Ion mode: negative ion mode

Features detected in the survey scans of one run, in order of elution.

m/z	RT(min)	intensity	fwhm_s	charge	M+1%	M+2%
134.982	5.00	5.1e0	4	-	-	-
342.111	5.01	2.7e1	5	-	-	-
769.042	5.01	1.4e1	4	-	-	-
715.067	5.01	1.0e1	3	-	-	-
563.077	5.02	7.4e0	3	-	-	-
358.023	5.03	1.3e1	5	-	-	-
102.948	5.04	1.8e1	10	-	-	-
857.239	5.04	7.1e0	4	-	-	-
557.238	5.05	1.3e1	4	-	-	-
875.965	5.05	6.1e0	4	-	-	-
753.218	5.07	1.9e1	8	-	-	-
618.099	5.07	1.7e1	5	-	-	-
571.245	5.08	2.3e1	5	-	-	-
102.945	5.08	1.4e1	6	-	-	-
505.126	5.08	1.2e1	4	-	-	-
498.158	5.09	1.6e1	4	-	-	-
483.995	5.09	1.3e1	4	-	-	-
808.269	5.09	1.2e1	6	-	-	-
163.034	5.10	1.4e1	5	-	-	-
103.923	5.10	1.0e1	4	-	-	-
807.252	5.11	2.3e1	4	-	-	-
665.140	5.11	1.5e1	4	-	-	-
125.874	5.11	7.1e0	11	-	-	-
733.061	5.12	1.0e1	4	-	-	-
134.982	5.12	9.1e0	6	-	-	-
116.925	5.12	4.6e1	11	-	-	-
679.126	5.12	4.1e1	5	-	-	-
612.122	5.12	1.7e1	3	-	-	-
427.197	5.13	3.3e1	3	-	-	-
657.098	5.13	2.7e1	4	-	-	-
367.172	5.13	2.5e1	3	-	-	-
183.016	5.13	2.1e1	6	-	-	-
127.871	5.13	7.1e0	6	-	-	-
591.163	5.14	4.0e1	4	-	-	-
656.089	5.14	2.8e1	3	-	-	-
415.203	5.14	2.5e1	5	-	-	-
532.079	5.14	2.1e1	4	-	-	-
492.081	5.14	8.1e0	2	-	-	-
730.251	5.14	7.1e0	6	-	-	-
494.059	5.15	8.1e0	5	-	-	-
549.160	5.15	6.1e0	4	-	-	-
358.018	5.16	1.0e1	6	-	-	-
825.284	5.18	7.2e0	5	-	-	-
539.345	5.18	7.1e0	3	-	-	-
122.060	5.18	1.0e1	3	-	-	-
353.098	5.19	4.2e1	4	-	-	-
125.874	5.19	7.1e0	11	-	-	-
577.145	5.20	1.3e1	3	-	-	-
469.035	5.20	1.0e1	3	-	-	-
658.100	5.20	1.0e1	3	-	-	-
103.921	5.20	9.4e0	7	-	-	-
533.162	5.21	3.5e1	4	-	-	-
427.092	5.21	3.2e1	3	-	-	-
371.115	5.21	2.3e1	4	-	-	-
183.008	5.21	1.3e1	4	-	-	-
115.921	5.21	1.3e1	5	-	-	-
979.334	5.23	2.6e1	4	1	58	-
679.137	5.23	2.6e1	8	-	-	-
791.283	5.23	1.2e1	3	-	-	-
178.977	5.23	1.2e1	7	-	-	-
823.297	5.23	1.6e1	4	-	-	-
579.322	5.23	7.1e0	4	-	-	-
996.313	5.23	5.1e0	5	-	-	-
532.097	5.24	1.4e1	4	-	-	-
117.927	5.24	8.1e0	5	-	-	-
121.027	5.25	1.9e1	3	-	-	-
134.987	5.25	1.0e1	6	-	-	-
535.307	5.26	2.3e1	12	-	-	-
763.279	5.28	1.5e1	7	-	-	-
416.102	5.28	1.4e1	3	-	-	-
560.997	5.29	3.4e1	3	-	-	-
807.297	5.29	1.6e1	5	-	-	-
753.211	5.29	1.5e1	6	-	-	-
100.933	5.29	7.8e0	3	-	-	-
414.082	5.29	1.3e1	6	-	-	-
701.081	5.30	6.1e0	4	-	-	-
797.282	5.32	3.1e1	3	-	-	-
745.305	5.32	2.5e1	4	-	-	-
807.316	5.32	9.1e0	3	-	-	-
112.981	5.32	8.1e0	3	-	-	-
468.152	5.33	1.9e1	3	-	-	-
743.263	5.33	6.1e0	4	-	-	-
391.191	5.34	7.1e0	6	-	-	-
823.320	5.34	2.4e1	4	-	-	-
468.041	5.36	1.7e1	4	-	-	-
807.287	5.36	1.3e1	3	-	-	-
757.214	5.38	2.0e1	7	-	-	-
537.330	5.38	9.1e0	3	-	-	-
469.181	5.39	3.8e1	5	-	-	-
704.245	5.40	3.6e1	4	-	-	-
705.258	5.40	2.2e1	4	-	-	-
869.277	5.40	1.6e1	5	-	-	-
675.211	5.40	1.2e1	6	-	-	-
135.119	5.41	1.9e1	4	-	-	-
117.927	5.41	9.5e0	2	-	-	-
656.101	5.42	2.1e1	4	-	-	-
118.993	5.42	1.0e1	8	-	-	-
161.091	5.42	7.4e0	5	-	-	-
484.056	5.43	4.3e1	6	-	-	-
420.095	5.43	9.7e0	3	-	-	-
102.947	5.44	2.4e1	7	-	-	-
690.079	5.44	1.8e1	4	-	-	-
133.010	5.44	1.7e1	6	-	-	-
736.078	5.44	1.6e1	4	-	-	-
100.929	5.44	1.3e1	8	-	-	-
661.277	5.44	1.2e1	6	-	-	-
678.140	5.45	2.4e1	5	-	-	-
409.180	5.45	1.5e1	4	-	-	-
681.356	5.45	1.9e1	3	-	-	-
788.204	5.45	9.2e0	4	-	-	-
206.970	5.46	1.5e1	4	-	-	-
635.186	5.46	5.1e0	7	-	-	-
672.211	5.47	1.5e1	6	-	-	-
112.985	5.47	1.1e1	3	-	-	-
602.184	5.47	7.1e0	5	-	-	-
745.274	5.47	5.1e0	3	-	-	-
683.378	5.48	1.3e1	4	-	-	-
854.321	5.49	7.1e0	6	-	-	-
637.314	5.49	5.0e0	4	-	-	-
114.934	5.50	9.1e0	3	-	-	-
875.234	5.50	5.9e0	3	-	-	-
809.294	5.50	5.1e0	2	-	-	-
676.230	5.51	6.1e0	5	-	-	-
535.300	5.51	2.8e1	9	-	-	-
757.233	5.51	2.7e1	4	-	-	-
145.928	5.51	7.1e0	7	-	-	-
1215.380	5.51	3.0e0	4	-	-	-
134.891	5.52	6.4e0	5	-	-	-
588.188	5.52	4.1e0	4	-	-	-
742.237	5.52	3.0e0	3	-	-	-
117.925	5.53	1.3e1	11	-	-	-
758.218	5.53	1.0e1	5	-	-	-
852.294	5.53	9.1e0	4	-	-	-
123.902	5.53	7.1e0	15	-	-	-
743.261	5.53	6.0e0	4	-	-	-
102.946	5.54	1.9e1	6	-	-	-
218.866	5.54	1.0e1	5	-	-	-
673.220	5.54	8.5e0	4	-	-	-
118.937	5.54	6.1e0	4	-	-	-
122.060	5.55	8.1e0	4	-	-	-
103.920	5.56	1.3e1	10	-	-	-
887.290	5.56	6.6e0	3	-	-	-
183.011	5.56	1.5e1	4	-	-	-
869.302	5.56	1.2e1	6	-	-	-
134.985	5.56	1.1e1	9	-	-	-
101.939	5.58	7.8e0	5	-	-	-
162.839	5.58	5.1e0	6	-	-	-
263.862	5.58	3.0e0	4	-	-	-
677.131	5.60	4.1e1	6	-	-	-
174.878	5.60	5.9e0	4	-	-	-
161.047	5.60	4.8e0	6	-	-	-
454.191	5.60	4.1e0	6	-	-	-
206.971	5.62	1.3e1	3	-	-	-
162.981	5.62	1.5e1	5	-	-	-
735.282	5.62	4.1e0	5	-	-	-
583.218	5.62	3.3e0	5	-	-	-
102.948	5.63	2.6e1	9	-	-	-
484.066	5.63	1.2e1	3	-	-	-
385.145	5.63	1.0e1	4	-	-	-
759.234	5.63	7.2e0	4	-	-	-
779.291	5.63	6.1e0	3	-	-	-
160.836	5.63	5.1e0	5	-	-	-
486.080	5.65	1.8e1	5	-	-	-
555.085	5.65	9.1e0	5	-	-	-
1067.421	5.65	3.0e0	4	-	-	-
225.114	5.66	4.4e1	3	-	-	-
134.898	5.66	9.2e0	4	-	-	-
621.351	5.67	1.3e1	3	-	-	-
181.122	5.67	1.3e1	4	-	-	-
178.982	5.67	6.9e0	4	-	-	-
145.931	5.68	9.1e0	5	-	-	-
217.857	5.68	7.4e0	6	-	-	-
206.972	5.69	1.6e1	7	-	-	-
165.902	5.69	7.1e0	6	-	-	-
521.327	5.70	1.2e1	4	-	-	-
730.042	5.70	9.1e0	4	-	-	-
223.099	5.71	1.2e1	4	-	-	-
673.214	5.71	8.1e0	3	-	-	-
587.144	5.72	1.9e1	5	-	-	-
776.326	5.72	7.1e0	4	-	-	-
179.113	5.73	1.0e1	6	-	-	-
178.977	5.73	9.1e0	4	-	-	-
836.324	5.73	7.1e0	4	-	-	-
751.300	5.73	4.2e0	4	-	-	-
601.263	5.73	3.1e1	7	-	-	-
647.260	5.73	1.7e1	6	-	-	-
103.921	5.73	1.6e1	4	-	-	-
546.092	5.73	1.4e1	6	-	-	-
691.072	5.74	2.5e1	3	-	-	-
555.106	5.74	1.7e1	3	-	-	-
577.161	5.74	1.3e1	4	-	-	-
146.937	5.74	1.3e1	7	-	-	-
125.874	5.74	1.0e1	9	-	-	-
640.080	5.74	9.1e0	5	-	-	-
791.296	5.74	7.1e0	4	-	-	-
469.188	5.74	4.3e0	6	-	-	-
554.097	5.75	2.5e1	4	-	-	-
656.096	5.75	1.9e1	6	-	-	-
604.290	5.75	1.2e1	5	-	-	-
677.129	5.76	3.6e1	7	-	-	-
